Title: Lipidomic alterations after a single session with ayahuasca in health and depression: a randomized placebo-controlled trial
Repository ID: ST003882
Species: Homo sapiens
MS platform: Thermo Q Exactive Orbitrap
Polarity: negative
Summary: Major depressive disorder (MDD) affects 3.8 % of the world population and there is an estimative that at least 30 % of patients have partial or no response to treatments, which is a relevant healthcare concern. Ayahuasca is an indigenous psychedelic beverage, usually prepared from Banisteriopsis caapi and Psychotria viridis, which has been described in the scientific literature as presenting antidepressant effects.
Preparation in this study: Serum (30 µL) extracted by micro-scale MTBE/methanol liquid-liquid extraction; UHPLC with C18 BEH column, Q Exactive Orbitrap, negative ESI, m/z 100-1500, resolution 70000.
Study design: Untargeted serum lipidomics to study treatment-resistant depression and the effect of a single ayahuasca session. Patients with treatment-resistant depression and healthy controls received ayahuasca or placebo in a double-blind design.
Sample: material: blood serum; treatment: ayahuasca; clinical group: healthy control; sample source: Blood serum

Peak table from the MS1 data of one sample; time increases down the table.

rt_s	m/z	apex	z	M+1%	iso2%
242	236.9531	1.5e5	-	-	-
242	127.9966	8.7e4	-	-	-
242	494.8281	8.1e4	-	-	-
242	426.8531	7.7e4	-	-	-
243	234.9288	1.4e5	-	-	-
244	141.0114	2.6e5	-	-	-
244	190.8945	1.5e5	-	-	-
244	259.1186	8.4e4	-	-	-
245	122.0329	8.6e4	-	-	-
245	256.9581	7.5e4	-	-	-
246	147.9630	2.0e5	-	-	-
247	146.9598	1.2e5	-	-	-
247	217.0860	9.8e4	-	-	-
247	216.9188	1.3e5	-	-	-
248	600.3303	1.0e5	-	-	-
249	146.9717	1.2e5	-	-	-
249	139.0230	7.8e4	-	-	-
250	140.9720	1.4e5	-	-	-
250	385.9704	1.7e5	1	27	-
250	364.9282	1.2e5	-	-	-
250	213.1134	9.0e4	-	-	-
250	431.2285	8.5e4	-	-	-
250	550.8394	7.8e4	-	-	-
251	410.1620	8.8e4	-	-	-
253	141.0113	2.4e5	-	-	-
253	146.9721	1.2e5	-	-	-
253	209.0672	7.9e4	-	-	-
253	194.9280	7.7e4	-	-	-
254	125.9001	1.3e5	-	-	-
254	141.0613	1.3e5	-	-	-
255	142.9098	8.5e4	-	-	-
255	257.1030	7.2e4	-	-	-
255	572.8047	1.1e5	-	-	-
256	141.0114	2.7e5	-	-	-
256	235.9209	8.6e4	-	-	-
256	229.1444	7.6e4	-	-	-
257	225.7958	8.9e4	-	-	-
258	113.0609	8.4e4	-	-	-
258	548.2576	8.3e4	-	-	-
258	382.0295	7.2e4	-	-	-
